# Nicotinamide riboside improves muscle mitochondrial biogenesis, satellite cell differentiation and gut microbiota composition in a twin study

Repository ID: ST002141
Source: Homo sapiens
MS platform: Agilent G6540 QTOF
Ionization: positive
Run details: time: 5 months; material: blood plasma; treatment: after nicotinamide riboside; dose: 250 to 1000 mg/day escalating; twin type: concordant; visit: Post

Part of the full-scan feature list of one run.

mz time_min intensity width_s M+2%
212.144 7.29 8.2e2 13 -
349.137 7.29 6.4e2 2 -
242.223 7.29 3.9e2 6 -
191.077 7.30 7.8e2 3 -
90.935 7.30 4.2e2 43 -
325.201 7.32 4.4e2 7 -
104.071 7.33 1.3e3 14 -
708.507 7.33 6.9e2 15 -
70.065 7.34 1.8e3 2 -
350.323 7.34 7.5e2 3 -
311.314 7.34 4.8e2 9 -
213.197 7.34 4.3e2 4 -
600.472 7.36 5.3e2 11 -
251.184 7.36 4.7e2 7 -
155.080 7.37 3.8e2 3 -
111.055 7.38 5.9e2 6 -
141.959 7.39 1.2e3 11 -
174.953 7.39 5.2e2 7 -
483.409 7.40 5.3e2 23 -
182.985 7.41 1.3e3 13 -
336.324 7.41 8.4e2 20 -
322.285 7.41 5.8e2 10 -
384.401 7.41 5.6e2 16 -
368.997 7.41 4.5e2 12 -
227.172 7.42 6.5e2 8 -
172.956 7.42 6.1e2 12 -
226.182 7.42 5.6e2 9 -
203.063 7.42 5.3e2 10 -
142.097 7.42 5.0e2 13 -
358.365 7.43 5.4e2 9 -
222.112 7.44 9.1e2 13 -
257.222 7.44 4.1e2 11 -
350.326 7.46 1.1e3 15 -
276.196 7.46 8.3e2 13 -
237.232 7.46 6.7e2 2 -
272.232 7.46 5.0e2 8 -
157.134 7.46 3.7e2 6 -
276.120 7.48 1.9e3 3 -
413.266 7.48 4.9e2 14 -
540.447 7.49 9.2e2 5 -
147.076 7.49 4.8e2 11 -
142.948 7.49 4.4e2 5 -
496.424 7.50 7.4e2 6 -
243.288 7.50 5.2e2 15 -
162.114 7.50 3.8e2 10 -
453.400 7.51 5.2e2 9 -
675.678 7.51 4.5e2 27 -
199.133 7.52 7.2e2 6 -
437.345 7.52 6.0e2 20 -
59.060 7.52 4.4e2 12 -
212.143 7.54 6.1e2 9 -
340.350 7.54 5.6e2 9 -
140.961 7.55 3.8e2 6 -
357.010 7.56 1.7e3 3 -
359.005 7.56 7.9e2 3 -
195.185 7.56 6.1e2 33 -
181.988 7.56 3.8e2 12 -
165.111 7.57 5.0e2 4 -
312.328 7.57 4.7e2 7 -
565.566 7.58 4.6e2 14 -
497.422 7.58 3.9e2 16 -
241.016 7.59 5.0e2 2 -
307.003 7.59 4.7e2 4 -
152.036 7.60 1.1e3 6 -
197.990 7.60 1.0e3 4 -
153.033 7.60 8.6e2 6 -
199.130 7.60 5.9e2 12 -
239.016 7.61 1.2e3 5 -
350.014 7.61 7.2e2 5 -
311.970 7.61 5.5e2 2 -
62.929 7.61 4.8e2 4 -
240.018 7.61 4.6e2 4 -
145.985 7.62 5.4e2 9 -
114.092 7.62 5.4e2 3 -
265.016 7.62 4.6e2 4 -
152.119 7.63 7.4e2 7 -
600.467 7.63 5.7e2 12 -
483.408 7.63 5.6e2 9 -
225.132 7.63 5.3e2 9 -
571.464 7.63 3.8e2 16 -
213.145 7.64 3.7e2 7 -
527.434 7.65 4.7e2 25 -
336.323 7.66 6.6e2 5 -
184.985 7.66 4.4e2 3 -
333.299 7.66 4.0e2 16 -
435.325 7.67 6.7e2 4 -
157.133 7.68 4.0e2 10 -
322.287 7.68 3.8e2 9 -
371.000 7.69 1.2e3 4 -
537.535 7.70 8.4e2 43 -
203.064 7.70 4.9e2 7 -
708.508 7.71 7.8e2 6 -
162.126 7.71 4.6e2 8 -
90.935 7.71 4.5e2 4 -
384.403 7.71 3.9e2 8 -
123.054 7.72 5.2e2 4 -
150.112 7.73 5.3e2 7 -
114.055 7.73 4.8e2 6 -
436.341 7.74 1.5e3 32 -
272.233 7.74 4.1e2 18 -
